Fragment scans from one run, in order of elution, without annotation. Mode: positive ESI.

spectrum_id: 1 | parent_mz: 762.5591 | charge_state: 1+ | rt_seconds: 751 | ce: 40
       m/e  abundance
---------------------
   184.074         28
   100.112        999
    55.055        114

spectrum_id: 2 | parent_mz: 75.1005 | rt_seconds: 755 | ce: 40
       m/e  abundance
---------------------
    75.100        999
    59.037         22
    58.066         32
    58.030          9

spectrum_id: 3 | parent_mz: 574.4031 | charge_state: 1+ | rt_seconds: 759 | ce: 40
       m/e  abundance
---------------------
   100.112        999
    55.055         86

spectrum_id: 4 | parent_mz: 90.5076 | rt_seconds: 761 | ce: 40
       m/e  abundance
---------------------
    88.504        791
    72.081        999
    70.788        924
    70.784        677
    60.398        518
    60.104        470
    59.122        546
    57.935        589

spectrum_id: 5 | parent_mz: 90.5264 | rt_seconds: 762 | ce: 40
       m/e  abundance
---------------------
    88.005        999
    80.007        246
    72.081        411

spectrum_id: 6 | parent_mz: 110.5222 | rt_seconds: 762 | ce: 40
       m/e  abundance
---------------------
   106.015         59
    97.010        896
    96.010        130
    88.005        999
    87.005        499
    78.000         30
    76.912         26
    72.938         30
    57.936         32

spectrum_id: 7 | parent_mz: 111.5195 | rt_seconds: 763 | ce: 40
       m/e  abundance
---------------------
   106.015         80
    98.008        321
    97.010        642
    89.002        452
    88.005        999
    79.000         29
    70.943         31
    58.066         27
    57.936         20

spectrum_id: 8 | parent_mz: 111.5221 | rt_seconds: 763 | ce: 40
       m/e  abundance
---------------------
   106.015         75
    98.008        378
    97.010        931
    89.119         20
    89.002        380
    88.005        999

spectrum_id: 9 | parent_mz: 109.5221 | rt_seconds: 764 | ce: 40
       m/e  abundance
---------------------
    98.014         27
    96.010        248
    90.948         42
    87.005        999
    86.007         51
    77.999         58
    72.938         40
    69.994         89

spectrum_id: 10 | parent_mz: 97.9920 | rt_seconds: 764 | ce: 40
       m/e  abundance
---------------------
    81.071        999
    79.055        214
    70.066        289
    56.965        291

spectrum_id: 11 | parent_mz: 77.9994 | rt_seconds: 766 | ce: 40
       m/e  abundance
---------------------
    73.333         52
    72.938         71
    69.301        337
    63.998        999
    62.019         61
    61.011        294
    50.936         48
    50.926         44

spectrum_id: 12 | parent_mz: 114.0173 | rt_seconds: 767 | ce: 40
       m/e  abundance
---------------------
   108.959         22
    90.948        264
    72.938        999

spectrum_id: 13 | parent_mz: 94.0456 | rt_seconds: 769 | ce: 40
       m/e  abundance
---------------------
    92.000        155
    91.002        295
    82.995         31
    81.996         64
    80.932         41
    80.035        299
    72.029         38
    71.030        999
    67.055        200
    65.039         35
    62.024         46
    55.055         47
    53.039         42

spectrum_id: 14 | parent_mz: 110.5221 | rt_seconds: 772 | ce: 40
       m/e  abundance
---------------------
    97.010        675
    96.010        136
    88.005        746
    87.005        999
    86.908         31
    82.056         31
    72.938         39
    69.071         31
    59.936         31
    55.055         31

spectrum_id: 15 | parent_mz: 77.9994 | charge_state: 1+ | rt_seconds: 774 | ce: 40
       m/e  abundance
---------------------
    72.938         40
    70.786         32
    63.998        999
    62.019         87
    61.011        321

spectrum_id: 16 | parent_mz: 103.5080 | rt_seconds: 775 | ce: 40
       m/e  abundance
---------------------
    99.004         91
    97.008        999
    78.998        253
    63.929         28
    62.930         75
    60.987        138
    58.066        295

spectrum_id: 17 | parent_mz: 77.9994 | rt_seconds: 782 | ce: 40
       m/e  abundance
---------------------
    72.938        143
    63.998        999
    62.991         33
    62.019         60
    61.011        368
    56.965         23

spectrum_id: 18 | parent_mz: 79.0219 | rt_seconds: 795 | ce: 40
       m/e  abundance
---------------------
    79.022        999
    63.999        795
    62.991         32
    62.019         65
    61.011        234
    56.966         44
    53.039         41

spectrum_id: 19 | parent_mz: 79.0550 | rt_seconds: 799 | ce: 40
       m/e  abundance
---------------------
    79.055        187
    63.999        999
    62.991         38
    62.019         79
    61.011        291
    56.966         73
    53.040         61

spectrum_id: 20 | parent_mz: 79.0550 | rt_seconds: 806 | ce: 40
       m/e  abundance
---------------------
    79.055        222
    77.039         23
    68.546         22
    67.511         20
    63.999        999
    62.991         32
    62.019         70
    61.011        293
    56.966        111
    53.039         67

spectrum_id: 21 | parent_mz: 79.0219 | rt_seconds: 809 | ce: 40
       m/e  abundance
---------------------
    79.022        999
    77.039         22
    63.999        778
    62.991         34
    62.019         52
    61.011        228
    56.966        107
    53.039         58

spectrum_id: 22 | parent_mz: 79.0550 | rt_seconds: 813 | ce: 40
       m/e  abundance
---------------------
    79.055        252
    77.039         30
    76.516         22
    69.433         22
    63.999        999
    62.991         37
    62.019         77
    61.011        306
    56.966        147
    53.039         84

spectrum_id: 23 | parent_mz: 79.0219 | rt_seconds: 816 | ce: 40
       m/e  abundance
---------------------
    79.022        999
    77.039         23
    67.511         19
    63.999        804
    62.991         23
    62.019         56
    61.011        234
    56.966        121
    53.039         62
    51.024         17

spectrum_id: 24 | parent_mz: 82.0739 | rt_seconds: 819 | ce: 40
       m/e  abundance
---------------------
    82.074        245
    80.058        195
    80.035         30
    79.018         24
    71.030        120
    56.966        999
    55.055         39
    54.043         36

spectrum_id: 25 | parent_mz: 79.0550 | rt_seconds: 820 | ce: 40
       m/e  abundance
---------------------
    79.055        272
    77.039         30
    76.516         23
    67.511         23
    63.999        999
    62.991         39
    62.019         73
    61.011        274
    56.966        166
    53.039         93

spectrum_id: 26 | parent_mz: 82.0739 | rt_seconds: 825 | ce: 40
       m/e  abundance
---------------------
    82.074        265
    80.058        184
    80.035         30
    79.018         31
    71.030        121
    56.966        999
    55.055         43
    54.043         34

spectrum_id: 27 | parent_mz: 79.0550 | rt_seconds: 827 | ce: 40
       m/e  abundance
---------------------
    79.055        292
    77.039         40
    63.999        999
    62.991         36
    62.019         85
    61.011        270
    56.966        152
    53.040        103
    51.024         21

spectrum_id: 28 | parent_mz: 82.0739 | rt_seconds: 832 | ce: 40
       m/e  abundance
---------------------
    82.074        250
    80.058        188
    80.035         24
    79.018         27
    71.030        125
    56.966        999
    55.055         37
    54.043         35

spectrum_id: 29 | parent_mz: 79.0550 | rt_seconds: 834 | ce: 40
       m/e  abundance
---------------------
    79.055        349
    77.039         38
    76.516         28
    69.597         23
    67.511         26
    63.999        999
    62.991         38
    62.019         66
    61.011        293
    56.966        193
    53.040        108
    51.024         27

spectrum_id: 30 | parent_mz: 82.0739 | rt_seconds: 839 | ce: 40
       m/e  abundance
---------------------
    82.074        251
    80.058        192
    80.035         26
    79.018         29
    71.030        114
    56.966        999
    55.055         39
    54.043         31

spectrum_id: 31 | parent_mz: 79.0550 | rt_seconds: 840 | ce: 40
       m/e  abundance
---------------------
    79.055        321
    77.039         29
    76.516         27
    69.596         23
    67.511         26
    63.999        999
    62.991         37
    62.019         80
    61.011        304
    56.966        194
    53.039        108

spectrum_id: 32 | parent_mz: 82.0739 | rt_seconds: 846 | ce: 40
       m/e  abundance
---------------------
    82.074        260
    80.058        191
    80.035         34
    79.018         28
    71.030        118
    56.966        999
    55.055         35
    54.043         39

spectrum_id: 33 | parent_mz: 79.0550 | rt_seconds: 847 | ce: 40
       m/e  abundance
---------------------
    79.055        333
    77.039         24
    76.516         28
    67.511         34
    63.999        999
    62.991         34
    62.019         76
    61.011        288
    56.966        175
    53.039        110
    51.024         21

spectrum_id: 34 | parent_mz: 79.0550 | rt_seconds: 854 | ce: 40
       m/e  abundance
---------------------
    79.055        315
    77.039         30
    76.516         30
    63.999        999
    62.991         27
    62.019         77
    61.011        322
    56.966        201
    53.039        111
    51.024         22

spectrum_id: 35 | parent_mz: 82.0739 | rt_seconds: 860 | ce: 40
       m/e  abundance
---------------------
    82.074        218
    80.058        164
    80.035         25
    79.019         22
    71.030        100
    56.966        999
    55.055         36
    54.043         34

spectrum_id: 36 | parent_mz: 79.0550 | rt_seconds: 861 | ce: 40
       m/e  abundance
---------------------
    79.055        360
    77.039         43
    76.516         23
    69.433         20
    67.511         27
    63.999        999
    62.991         31
    62.019         79
    61.011        282
    56.966        183
    53.040        112
    51.024         25

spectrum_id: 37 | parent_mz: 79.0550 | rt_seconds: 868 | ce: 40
       m/e  abundance
---------------------
    79.055        305
    77.039         44
    76.516         24
    67.510         28
    63.999        999
    62.991         34
    62.019         78
    61.011        272
    56.966        210
    53.039        122
    51.024         27

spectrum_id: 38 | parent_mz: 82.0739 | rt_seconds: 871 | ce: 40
       m/e  abundance
---------------------
    82.074        227
    80.058        174
    80.035         25
    79.018         26
    71.030        103
    56.966        999
    55.055         35
    54.043         28

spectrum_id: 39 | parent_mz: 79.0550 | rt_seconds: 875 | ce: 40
       m/e  abundance
---------------------
    79.055        348
    77.039         30
    67.511         23
    63.999        999
    62.991         28
    62.019         84
    61.011        300
    56.966        191
    53.039        106

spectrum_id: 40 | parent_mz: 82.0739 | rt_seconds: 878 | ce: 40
       m/e  abundance
---------------------
    82.074        217
    80.058        174
    80.035         21
    79.018         32
    71.030        111
    56.966        999
    55.055         34
    54.043         26

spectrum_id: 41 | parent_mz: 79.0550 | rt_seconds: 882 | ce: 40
       m/e  abundance
---------------------
    79.055        343
    77.039         37
    76.516         28
    69.432         22
    63.999        999
    62.991         34
    62.019         75
    61.011        286
    56.966        214
    53.039        119
    51.024         24

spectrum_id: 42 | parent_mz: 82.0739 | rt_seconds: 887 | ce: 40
       m/e  abundance
---------------------
    82.074        225
    80.058        168
    80.035         23
    79.018         27
    71.030         99
    56.966        999
    55.055         33
    54.043         25

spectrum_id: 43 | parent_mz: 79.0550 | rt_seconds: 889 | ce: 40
       m/e  abundance
---------------------
    79.055        389
    77.039         36
    76.516         33
    69.432         25
    67.511         26
    63.999        999
    62.991         26
    62.019         70
    61.011        293
    56.966        238
    53.039        117

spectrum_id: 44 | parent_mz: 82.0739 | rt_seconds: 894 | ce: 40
       m/e  abundance
---------------------
    82.074        229
    80.058        179
    80.035         26
    79.019         25
    71.030        103
    56.966        999
    55.055         39
    54.043         22

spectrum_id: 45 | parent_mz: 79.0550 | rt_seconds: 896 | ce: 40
       m/e  abundance
---------------------
    79.055        416
    77.039         48
    76.516         26
    67.511         55
    63.999        999
    62.991         40
    62.019         88
    61.011        289
    56.966        239
    53.040        139
    51.024         21

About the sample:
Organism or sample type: Mus musculus
Mass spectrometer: ABI Sciex 5600 TripleTOF
Preparation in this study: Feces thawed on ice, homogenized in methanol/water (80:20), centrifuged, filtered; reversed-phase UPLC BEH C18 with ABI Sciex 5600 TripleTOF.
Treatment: ovariectomy plus saline injection
Material: Feces
Run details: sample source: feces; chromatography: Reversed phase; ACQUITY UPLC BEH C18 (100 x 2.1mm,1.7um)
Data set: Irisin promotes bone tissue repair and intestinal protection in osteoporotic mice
